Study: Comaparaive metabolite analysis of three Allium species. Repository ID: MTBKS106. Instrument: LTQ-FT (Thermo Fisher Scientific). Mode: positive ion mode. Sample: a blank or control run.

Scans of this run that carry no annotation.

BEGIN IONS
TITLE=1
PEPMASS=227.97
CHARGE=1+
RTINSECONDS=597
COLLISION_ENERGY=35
71.04 5
88.10 12
102.17 6
116.23 5
130.21 4
157.07 3
166.12 5
185.16 4
186.99 100
191.19 7
200.14 5
201.33 3
205.04 7
209.07 6
210.16 11
211.18 4
211.98 4
213.05 5
END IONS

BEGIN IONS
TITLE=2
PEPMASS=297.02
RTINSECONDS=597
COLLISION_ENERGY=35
223.02 2
250.44 8
251.06 9
255.37 2
256.04 6
258.50 3
278.55 3
279.17 9
281.01 100
287.60 3
288.75 2
END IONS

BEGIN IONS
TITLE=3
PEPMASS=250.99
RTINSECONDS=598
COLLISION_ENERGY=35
136.08 5
166.22 4
173.33 3
174.15 5
180.23 3
205.10 3
207.02 3
208.99 4
210.08 6
222.43 2
223.19 5
232.97 48
234.99 100
236.05 3
242.96 2
250.73 5
END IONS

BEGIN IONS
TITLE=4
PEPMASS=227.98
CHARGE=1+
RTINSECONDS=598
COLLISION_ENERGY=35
88.07 12
99.21 6
102.25 8
116.18 8
128.32 10
135.18 9
171.07 5
182.24 7
184.07 11
185.12 5
186.97 100
191.13 7
193.34 5
199.95 8
209.21 12
209.98 7
211.03 9
211.93 7
END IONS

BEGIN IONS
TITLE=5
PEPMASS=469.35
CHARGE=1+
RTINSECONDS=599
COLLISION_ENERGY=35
325.15 11
395.97 14
399.00 14
408.91 13
423.04 47
424.06 100
425.27 11
426.88 18
428.10 70
440.82 15
441.87 20
445.72 16
449.19 13
450.88 45
451.76 17
452.91 62
453.81 36
454.85 60
END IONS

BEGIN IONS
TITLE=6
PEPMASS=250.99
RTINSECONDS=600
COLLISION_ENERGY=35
136.21 3
166.13 2
173.14 2
174.14 5
180.21 5
205.03 4
207.05 5
208.99 6
210.00 3
223.05 7
232.98 60
235.02 100
236.07 3
243.19 6
250.71 2
END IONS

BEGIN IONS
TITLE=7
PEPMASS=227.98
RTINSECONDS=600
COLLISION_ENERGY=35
88.16 14
102.24 10
109.09 7
116.18 11
120.64 6
135.27 11
165.15 7
166.22 13
182.14 11
185.23 7
186.89 100
191.20 19
200.05 11
204.91 6
209.26 19
209.99 21
211.19 9
211.89 6
END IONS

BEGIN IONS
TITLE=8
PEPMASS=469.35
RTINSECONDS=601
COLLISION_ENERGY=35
330.34 10
353.31 10
354.25 11
395.83 34
408.83 20
409.65 15
412.99 10
422.93 60
424.04 92
426.73 10
428.00 48
440.32 16
441.13 19
442.09 48
451.19 18
452.97 100
453.93 58
454.92 91
END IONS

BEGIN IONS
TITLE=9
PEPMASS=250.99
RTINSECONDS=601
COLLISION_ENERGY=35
136.19 4
166.16 3
174.03 5
180.09 4
205.04 3
207.15 3
209.08 6
210.09 3
223.11 4
233.05 56
234.95 100
235.95 4
243.16 6
250.88 6
END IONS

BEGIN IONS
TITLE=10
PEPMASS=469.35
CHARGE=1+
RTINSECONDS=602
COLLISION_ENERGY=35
381.13 10
394.75 13
395.95 14
396.91 15
408.99 20
422.99 77
424.08 100
427.87 44
437.14 9
437.94 9
440.58 16
441.84 36
451.07 41
452.80 43
453.84 61
454.99 59
459.94 9
465.59 21
END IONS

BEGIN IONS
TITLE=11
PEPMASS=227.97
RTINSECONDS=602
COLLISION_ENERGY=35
81.04 10
88.18 14
95.21 9
102.18 13
109.12 10
116.20 13
128.08 9
135.17 10
166.21 13
181.94 8
186.46 15
187.07 100
191.13 9
199.81 11
205.00 17
209.13 18
210.19 31
213.04 10
END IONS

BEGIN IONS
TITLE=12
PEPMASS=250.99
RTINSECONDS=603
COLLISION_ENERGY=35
136.14 4
166.09 4
174.03 4
180.09 3
205.01 2
207.10 4
209.05 5
210.06 3
222.94 6
232.93 43
234.89 100
236.01 2
243.09 4
250.97 3
END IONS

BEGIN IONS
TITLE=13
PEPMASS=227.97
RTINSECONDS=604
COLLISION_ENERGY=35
88.25 5
102.14 4
109.16 5
127.04 3
139.28 3
142.16 3
165.08 4
166.15 4
181.40 3
184.11 2
186.99 100
191.24 7
200.17 7
205.02 6
209.10 15
210.04 17
211.47 9
212.26 6
END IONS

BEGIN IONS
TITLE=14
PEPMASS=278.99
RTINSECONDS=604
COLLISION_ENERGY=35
149.09 7
193.11 31
201.21 3
204.39 4
205.02 18
207.12 9
209.23 7
221.13 12
233.12 6
235.09 37
236.17 4
237.85 100
251.00 4
252.97 11
255.54 6
260.98 25
263.00 47
264.04 4
END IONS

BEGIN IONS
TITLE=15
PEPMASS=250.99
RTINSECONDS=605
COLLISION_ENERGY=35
136.17 6
166.22 3
174.11 6
180.12 5
205.08 3
207.25 3
208.96 4
210.06 4
223.10 6
232.97 65
234.90 100
236.00 3
243.27 4
250.85 4
END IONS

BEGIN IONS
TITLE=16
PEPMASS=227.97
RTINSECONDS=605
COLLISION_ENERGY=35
88.21 7
95.14 5
102.25 12
109.10 5
121.36 6
128.17 12
165.02 5
171.27 5
182.14 9
186.98 100
191.20 12
192.24 8
199.92 15
205.13 7
208.02 5
209.44 10
210.16 13
212.29 8
END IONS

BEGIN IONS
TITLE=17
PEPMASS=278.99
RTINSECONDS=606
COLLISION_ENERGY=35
149.11 6
193.08 21
201.07 3
204.88 17
207.15 4
209.18 5
221.10 12
223.05 3
233.10 8
235.01 25
236.25 5
237.91 100
243.38 3
250.90 4
252.91 7
255.75 6
261.00 23
262.91 36
END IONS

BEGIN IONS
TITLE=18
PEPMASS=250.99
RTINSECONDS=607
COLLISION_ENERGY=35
86.20 3
116.97 2
136.18 5
166.20 3
174.13 5
180.22 6
181.11 3
205.02 5
207.11 3
209.09 5
210.07 6
222.87 6
232.43 5
233.08 65
234.89 100
236.04 5
243.25 7
250.74 9
END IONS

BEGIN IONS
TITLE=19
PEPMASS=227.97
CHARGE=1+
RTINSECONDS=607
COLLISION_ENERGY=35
88.10 10
95.17 7
102.09 12
121.15 4
130.24 4
149.03 3
165.04 9
166.17 6
169.15 4
182.01 8
187.04 100
191.13 5
193.17 4
195.57 7
199.89 12
209.49 8
210.30 15
211.13 7
END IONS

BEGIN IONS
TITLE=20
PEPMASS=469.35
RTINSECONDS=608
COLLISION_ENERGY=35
380.92 17
395.91 16
398.06 17
409.63 12
422.94 43
423.94 100
424.81 12
427.82 27
440.80 32
441.84 13
445.68 11
450.99 28
452.00 20
453.00 65
454.09 57
454.96 67
456.02 15
456.90 15
END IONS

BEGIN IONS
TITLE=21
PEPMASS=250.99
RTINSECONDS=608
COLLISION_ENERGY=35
136.15 6
166.07 2
174.21 4
180.11 3
204.97 3
207.05 3
208.91 4
210.06 4
223.03 8
232.92 54
234.94 100
235.93 3
243.25 7
250.78 5
END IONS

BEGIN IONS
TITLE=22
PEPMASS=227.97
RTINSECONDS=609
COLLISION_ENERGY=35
88.28 12
95.28 7
102.35 11
107.09 5
109.21 6
121.22 5
149.18 5
157.08 5
184.00 8
185.20 5
186.05 8
186.99 100
191.34 10
200.23 13
204.99 6
207.73 5
209.39 17
210.20 7
END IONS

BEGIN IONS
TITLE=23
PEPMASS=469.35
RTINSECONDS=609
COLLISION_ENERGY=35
332.90 19
355.00 14
376.82 20
394.97 11
408.89 23
423.00 49
424.14 74
424.97 12
427.69 13
428.31 18
441.02 45
441.93 32
445.52 34
451.08 32
452.28 19
453.08 62
454.11 100
454.97 59
END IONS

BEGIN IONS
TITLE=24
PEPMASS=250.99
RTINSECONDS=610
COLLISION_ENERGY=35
136.04 4
166.20 2
173.28 3
174.18 5
180.19 4
205.07 3
206.95 3
209.00 2
209.95 5
223.06 3
232.99 48
234.95 100
236.00 4
243.35 3
250.84 3
END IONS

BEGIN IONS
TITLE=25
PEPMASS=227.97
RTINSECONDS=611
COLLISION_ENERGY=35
88.21 10
95.08 7
102.15 6
109.31 5
135.14 7
164.97 5
166.20 7
182.10 5
182.78 5
184.12 6
185.32 6
187.00 100
191.30 9
199.95 5
204.95 4
209.23 13
210.10 8
219.69 4
END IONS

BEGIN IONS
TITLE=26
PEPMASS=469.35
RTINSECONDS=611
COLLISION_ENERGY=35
325.22 14
352.99 17
394.89 19
396.01 31
408.33 15
423.00 73
424.04 100
424.89 21
425.95 14
427.21 11
428.13 46
441.71 40
447.72 10
451.21 18
452.96 34
453.96 95
454.89 66
460.23 35
END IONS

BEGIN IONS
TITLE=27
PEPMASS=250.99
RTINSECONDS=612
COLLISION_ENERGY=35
116.04 3
117.20 2
136.14 4
174.13 8
180.11 4
205.06 3
207.13 4
208.89 7
209.88 4
223.10 9
233.00 54
234.96 100
236.02 2
242.42 3
243.12 4
250.81 4
END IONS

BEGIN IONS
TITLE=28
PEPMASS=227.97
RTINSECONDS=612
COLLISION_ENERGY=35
86.16 3
88.07 7
95.21 6
102.24 6
116.24 4
133.01 5
165.05 4
181.86 7
183.93 5
187.00 100
191.17 3
193.37 3
200.13 4
204.84 4
206.93 6
209.41 6
210.15 14
218.86 4
END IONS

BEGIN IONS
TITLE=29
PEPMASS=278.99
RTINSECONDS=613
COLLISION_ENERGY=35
149.21 7
193.05 35
201.20 5
204.96 31
207.02 7
209.06 8
220.96 18
232.99 13
234.94 46
236.22 8
237.35 31
238.00 100
253.04 12
255.63 12
261.03 28
262.99 42
263.95 7
265.03 5
END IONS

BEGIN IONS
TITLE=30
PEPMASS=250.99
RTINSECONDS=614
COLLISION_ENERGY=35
136.16 4
173.50 3
174.25 4
180.14 4
205.02 4
207.17 3
209.05 5
210.02 5
223.09 5
226.83 3
232.96 49
234.98 100
236.03 3
243.26 8
251.01 3
END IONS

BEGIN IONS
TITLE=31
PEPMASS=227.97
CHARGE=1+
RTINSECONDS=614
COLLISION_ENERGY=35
88.14 8
96.95 5
102.16 8
121.21 6
128.28 5
135.01 4
172.01 4
182.24 5
184.07 8
186.99 100
191.20 8
195.46 5
199.46 9
200.27 6
204.87 9
209.10 24
210.04 19
211.21 5
END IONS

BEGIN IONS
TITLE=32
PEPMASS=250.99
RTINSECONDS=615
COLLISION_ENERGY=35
136.13 3
173.23 3
174.16 2
180.13 4
205.04 5
207.06 3
209.00 5
210.00 3
222.95 5
232.91 37
234.91 100
235.94 3
240.95 2
242.92 4
250.78 4
END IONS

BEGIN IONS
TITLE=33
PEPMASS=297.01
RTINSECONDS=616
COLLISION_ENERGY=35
250.39 2
251.06 13
253.06 3
255.93 10
259.26 4
279.19 12
281.08 100
287.81 3
289.09 3
END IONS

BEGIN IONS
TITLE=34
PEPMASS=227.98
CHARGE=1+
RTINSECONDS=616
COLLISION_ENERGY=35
88.23 5
102.11 5
109.32 8
116.22 5
128.09 4
165.17 4
184.07 9
186.45 14
187.06 100
191.35 9
195.24 9
200.01 7
201.46 4
205.02 7
207.93 4
209.51 13
210.24 18
211.31 5
END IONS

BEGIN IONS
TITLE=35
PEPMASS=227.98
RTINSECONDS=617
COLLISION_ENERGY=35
81.18 6
88.16 10
95.02 9
102.02 6
109.30 5
116.19 6
165.23 7
171.44 6
184.03 6
185.42 5
186.97 100
191.23 6
193.43 7
199.81 14
204.95 7
209.90 27
212.15 6
215.97 5
END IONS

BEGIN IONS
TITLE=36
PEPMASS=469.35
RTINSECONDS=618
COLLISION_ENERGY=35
377.20 14
378.97 9
381.26 7
385.03 7
395.64 12
411.12 8
422.79 41
424.02 78
425.15 14
427.93 44
428.78 10
440.93 33
441.82 39
451.00 14
451.77 13
452.96 71
453.93 100
454.89 46
END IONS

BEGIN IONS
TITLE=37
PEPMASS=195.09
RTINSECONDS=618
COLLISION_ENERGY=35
138.06 100
154.13 2
END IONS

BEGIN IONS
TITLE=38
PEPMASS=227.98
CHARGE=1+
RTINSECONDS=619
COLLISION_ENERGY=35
88.04 7
102.19 8
121.22 3
130.37 5
165.01 5
171.17 4
181.95 4
184.10 4
187.03 100
189.98 4
191.28 6
199.22 5
200.10 5
205.00 4
207.34 7
209.04 5
210.03 16
211.99 6
END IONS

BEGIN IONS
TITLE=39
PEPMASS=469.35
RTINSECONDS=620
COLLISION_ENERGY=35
235.27 12
335.25 9
380.70 16
398.08 10
412.23 13
422.77 43
424.02 78
427.46 27
428.24 17
433.07 17
433.93 13
441.54 43
442.33 9
444.84 10
450.86 48
453.13 73
454.04 38
454.95 100
END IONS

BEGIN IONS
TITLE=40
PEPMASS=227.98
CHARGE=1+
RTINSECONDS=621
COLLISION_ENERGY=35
88.22 5
95.03 5
97.16 3
102.02 6
116.13 6
134.91 5
144.19 4
159.33 4
181.98 4
184.00 6
186.91 100
193.17 5
199.83 12
205.01 8
209.17 8
210.12 16
211.18 4
212.29 10
END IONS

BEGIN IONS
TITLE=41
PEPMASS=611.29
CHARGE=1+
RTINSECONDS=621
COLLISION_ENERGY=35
195.08 13
196.10 4
236.12 6
365.24 5
366.33 11
368.21 6
369.29 9
397.28 45
398.30 100
399.29 16
436.29 7
437.22 12
448.27 46
449.24 93
450.20 16
578.27 33
579.28 8
593.27 4
END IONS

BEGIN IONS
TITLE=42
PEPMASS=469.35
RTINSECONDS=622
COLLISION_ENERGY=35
338.29 10
377.48 21
395.23 11
423.06 30
424.07 69
424.82 9
428.12 45
433.96 15
440.91 32
442.16 12
445.52 29
446.59 14
451.06 44
452.91 100
454.09 51
454.93 70
456.12 9
459.93 20
END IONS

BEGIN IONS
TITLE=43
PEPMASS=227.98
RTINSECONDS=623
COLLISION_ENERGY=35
88.04 7
102.13 13
109.28 6
116.04 5
121.05 6
128.10 7
158.35 7
166.29 6
183.93 10
187.00 100
190.12 7
199.58 8
200.21 6
204.96 14
209.20 12
210.06 17
212.00 5
219.92 5
END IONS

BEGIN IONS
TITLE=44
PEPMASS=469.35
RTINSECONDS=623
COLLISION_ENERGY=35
335.83 20
367.14 18
377.01 16
379.87 15
395.15 26
410.12 21
410.92 38
422.83 73
424.02 100
427.79 75
428.45 25
440.78 45
450.45 17
451.86 18
452.86 77
454.02 87
454.76 30
455.38 23
END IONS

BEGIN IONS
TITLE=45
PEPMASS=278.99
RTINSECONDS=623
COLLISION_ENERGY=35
149.14 11
193.01 20
204.82 28
207.13 8
209.05 5
221.05 11
222.99 3
233.15 4
235.08 21
236.37 6
237.81 100
251.11 4
253.11 6
255.74 7
260.97 25
263.00 35
264.01 3
278.73 4
END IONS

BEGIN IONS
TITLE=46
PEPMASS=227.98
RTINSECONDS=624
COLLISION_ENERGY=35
88.22 16
102.12 9
116.11 9
121.22 7
130.33 5
158.27 7
166.25 6
170.01 4
184.09 9
185.20 7
186.99 100
199.92 14
205.01 8
209.24 16
210.09 13
211.16 5
212.13 7
225.45 5
END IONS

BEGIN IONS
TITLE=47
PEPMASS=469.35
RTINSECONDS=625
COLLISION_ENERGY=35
352.92 23
371.19 15
376.61 12
377.25 36
380.99 33
396.08 30
396.94 12
422.82 100
423.86 57
425.94 16
428.10 66
440.21 15
441.84 38
451.12 37
451.87 15
453.09 35
454.15 93
455.00 74
END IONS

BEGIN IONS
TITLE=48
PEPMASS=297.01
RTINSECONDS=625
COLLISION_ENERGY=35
223.12 4
224.11 2
250.36 9
251.11 9
253.07 2
255.83 6
266.10 2
269.06 2
276.11 3
279.04 11
281.05 100
287.77 10
288.82 3
END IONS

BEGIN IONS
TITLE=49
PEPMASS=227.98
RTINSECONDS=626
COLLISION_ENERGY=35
88.21 4
102.27 6
109.21 3
116.18 4
121.14 4
135.24 5
149.22 3
164.90 5
182.07 10
186.98 100
188.11 3
191.44 8
195.19 3
198.02 4
205.05 7
209.25 11
210.12 10
211.18 5
END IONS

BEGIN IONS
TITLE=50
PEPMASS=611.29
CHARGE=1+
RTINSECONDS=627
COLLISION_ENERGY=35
195.09 13
196.13 7
236.26 7
365.30 7
366.22 12
368.29 6
369.21 8
397.22 47
398.24 93
399.27 16
436.22 8
437.19 14
448.17 44
449.21 100
450.20 22
578.20 39
579.37 9
593.28 6
END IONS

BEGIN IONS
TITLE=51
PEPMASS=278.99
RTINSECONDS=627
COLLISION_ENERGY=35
149.04 13
193.02 24
204.96 32
207.21 8
208.96 6
221.05 17
233.06 12
235.05 41
236.27 4
237.21 10
237.90 100
250.92 3
252.91 9
255.57 10
260.86 29
262.94 37
264.00 3
278.78 4
END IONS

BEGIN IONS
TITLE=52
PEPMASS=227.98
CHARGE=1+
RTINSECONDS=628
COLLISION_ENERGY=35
88.14 13
95.11 4
102.16 7
116.22 4
121.09 5
165.16 6
166.28 7
172.24 5
175.26 5
183.36 5
185.17 4
186.43 6
187.03 100
192.15 5
199.30 5
200.20 8
204.95 7
210.01 11
END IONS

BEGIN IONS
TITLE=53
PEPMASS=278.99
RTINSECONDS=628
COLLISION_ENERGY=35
149.11 10
193.10 17
204.45 5
205.07 25
206.97 6
209.06 4
221.02 9
232.97 7
235.04 30
236.30 4
237.82 100
250.95 5
252.93 10
255.81 12
260.31 4
260.91 23
262.96 32
263.99 5
END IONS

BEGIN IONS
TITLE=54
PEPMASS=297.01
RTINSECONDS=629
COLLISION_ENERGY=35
223.03 2
250.49 6
251.12 13
253.07 3
255.61 7
256.27 2
263.87 3
273.82 2
279.14 12
281.06 100
281.95 2
282.98 2
287.97 7
289.11 5
END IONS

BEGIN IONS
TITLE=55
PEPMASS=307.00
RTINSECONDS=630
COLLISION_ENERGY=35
260.95 8
262.88 3
265.87 100
275.94 5
278.91 3
283.43 8
288.92 5
END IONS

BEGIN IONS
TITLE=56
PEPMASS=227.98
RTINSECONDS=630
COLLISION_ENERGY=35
86.25 3
88.19 6
95.16 3
102.18 4
116.21 3
128.20 6
165.19 8
166.21 7
171.67 3
184.01 3
187.01 100
195.24 4
200.16 3
204.84 6
209.12 4
210.09 13
211.01 4
212.17 6
END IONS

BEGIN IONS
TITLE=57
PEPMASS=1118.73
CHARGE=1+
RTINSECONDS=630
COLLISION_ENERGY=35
774.24 61
776.25 100
1078.50 100
END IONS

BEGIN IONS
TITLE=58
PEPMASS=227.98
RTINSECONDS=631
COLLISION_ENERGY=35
88.20 10
95.14 8
102.22 11
135.29 6
143.23 5
165.12 8
166.24 7
172.26 4
175.40 4
181.84 9
183.98 5
186.95 100
191.41 11
199.68 25
205.04 16
207.17 6
209.13 13
210.08 23
END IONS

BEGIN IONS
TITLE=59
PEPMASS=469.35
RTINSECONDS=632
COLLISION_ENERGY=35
353.19 10
354.85 14
377.15 16
398.86 21
401.32 11
407.78 11
423.09 71
424.04 81
427.85 27
428.74 13
429.60 10
440.73 11
442.12 13
450.88 44
451.83 16
453.17 100
454.23 66
454.91 44
END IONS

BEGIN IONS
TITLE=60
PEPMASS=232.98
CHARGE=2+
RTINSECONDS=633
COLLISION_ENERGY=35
176.98 3
191.89 100
194.88 3
209.86 15
217.90 12
END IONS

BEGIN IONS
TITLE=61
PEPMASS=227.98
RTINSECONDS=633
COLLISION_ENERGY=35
86.19 5
102.15 19
130.22 11
135.12 9
165.13 11
166.02 6
167.31 5
182.15 6
183.92 12
186.39 10
187.00 100
191.23 10
197.95 7
199.46 10
204.99 9
209.08 10
210.01 10
211.19 8
END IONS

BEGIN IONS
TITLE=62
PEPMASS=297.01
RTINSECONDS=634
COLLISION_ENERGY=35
223.08 4
224.03 3
225.13 3
250.44 14
251.15 12
254.91 3
255.87 11
258.91 4
265.96 2
273.92 2
279.03 13
281.05 100
287.77 6
288.83 3
END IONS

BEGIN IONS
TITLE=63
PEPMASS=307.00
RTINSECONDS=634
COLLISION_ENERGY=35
260.08 3
261.03 6
262.95 2
265.89 100
275.86 2
278.89 2
283.03 2
283.76 7
289.03 3
END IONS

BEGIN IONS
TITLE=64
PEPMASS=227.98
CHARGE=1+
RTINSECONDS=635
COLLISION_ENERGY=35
88.21 10
102.16 8
116.15 6
121.08 5
130.26 6
133.18 5
135.27 6
182.06 9
186.90 100
197.95 4
199.21 5
199.98 8
204.99 6
206.95 4
209.07 10
210.07 17
211.02 5
220.48 6
END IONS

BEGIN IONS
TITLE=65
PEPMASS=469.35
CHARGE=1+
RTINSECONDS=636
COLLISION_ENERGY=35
326.25 7
362.00 8
377.18 13
419.82 15
423.00 37
424.02 100
427.40 10
428.08 43
437.86 10
438.85 7
440.86 17
441.70 13
445.71 11
450.77 27
451.79 9
452.97 41
453.93 19
454.95 34
END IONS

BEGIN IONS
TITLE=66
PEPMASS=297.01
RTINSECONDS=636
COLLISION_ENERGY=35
223.16 4
250.47 12
251.13 13
252.75 2
255.23 2
255.93 9
258.48 3
273.75 3
279.01 15
281.02 100
287.74 8
288.65 5
END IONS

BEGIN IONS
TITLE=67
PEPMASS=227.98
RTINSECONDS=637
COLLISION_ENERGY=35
88.19 6
95.10 8
102.27 5
133.08 5
135.35 5
166.18 6
171.18 4
172.13 5
181.31 7
184.12 5
186.24 10
187.02 100
191.12 5
192.07 6
204.99 15
208.95 8
210.00 10
212.25 12
END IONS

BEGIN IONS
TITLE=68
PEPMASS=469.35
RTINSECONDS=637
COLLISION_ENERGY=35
321.23 14
338.85 16
340.18 12
348.21 13
353.84 13
397.23 12
409.03 15
422.81 31
423.87 100
426.87 13
428.12 49
441.01 14
444.73 16
450.50 20
451.42 16
452.88 47
453.96 63
454.96 33
END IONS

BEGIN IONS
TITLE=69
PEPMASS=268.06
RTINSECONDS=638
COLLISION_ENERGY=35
109.21 4
166.16 5
202.07 7
203.96 16
212.10 6
222.16 5
223.18 11
225.12 7
227.09 61
235.78 6
240.06 47
244.98 13
249.28 11
250.07 32
251.07 10
251.99 70
252.96 100
255.75 7
END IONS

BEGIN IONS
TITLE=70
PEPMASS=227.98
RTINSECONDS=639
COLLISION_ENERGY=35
81.15 5
88.22 17
101.96 6
128.17 7
156.95 5
171.19 6
177.28 5
181.10 7
183.31 5
184.05 12
186.94 100
199.24 4
200.09 6
205.11 11
207.27 5
209.19 11
210.12 9
213.09 6
END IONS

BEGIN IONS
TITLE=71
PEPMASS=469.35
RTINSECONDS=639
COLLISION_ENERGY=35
325.24 19
353.30 13
377.12 20
380.88 23
395.12 19
411.33 12
422.94 96
423.99 89
424.96 29
425.84 14
428.07 36
433.73 11
440.94 42
442.01 32
450.94 17
452.92 96
453.84 100
454.89 71
END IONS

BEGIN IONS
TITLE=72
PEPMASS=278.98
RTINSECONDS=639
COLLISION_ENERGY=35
149.03 10
193.13 28
204.30 4
204.93 24
207.10 6
209.12 6
221.03 13
233.09 8
235.04 44
236.27 4
237.35 21
238.02 100
251.01 6
253.04 8
255.69 10
260.89 27
262.96 36
263.95 5
END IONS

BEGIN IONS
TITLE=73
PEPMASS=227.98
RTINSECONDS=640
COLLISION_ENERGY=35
88.05 7
95.23 3
102.18 4
109.17 6
121.25 4
166.21 6
177.43 3
182.15 3
184.40 8
187.01 100
191.28 7
195.31 8
199.00 3
204.74 7
207.21 6
208.04 3
210.18 11
212.25 4
END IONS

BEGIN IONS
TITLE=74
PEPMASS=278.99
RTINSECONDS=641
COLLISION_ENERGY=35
149.18 11
193.09 19
201.17 3
204.85 32
207.09 6
209.02 3
221.05 7
224.84 3
233.00 5
235.08 29
237.76 100
251.04 3
252.93 6
255.69 9
260.47 4
261.08 22
262.96 26
264.01 5
END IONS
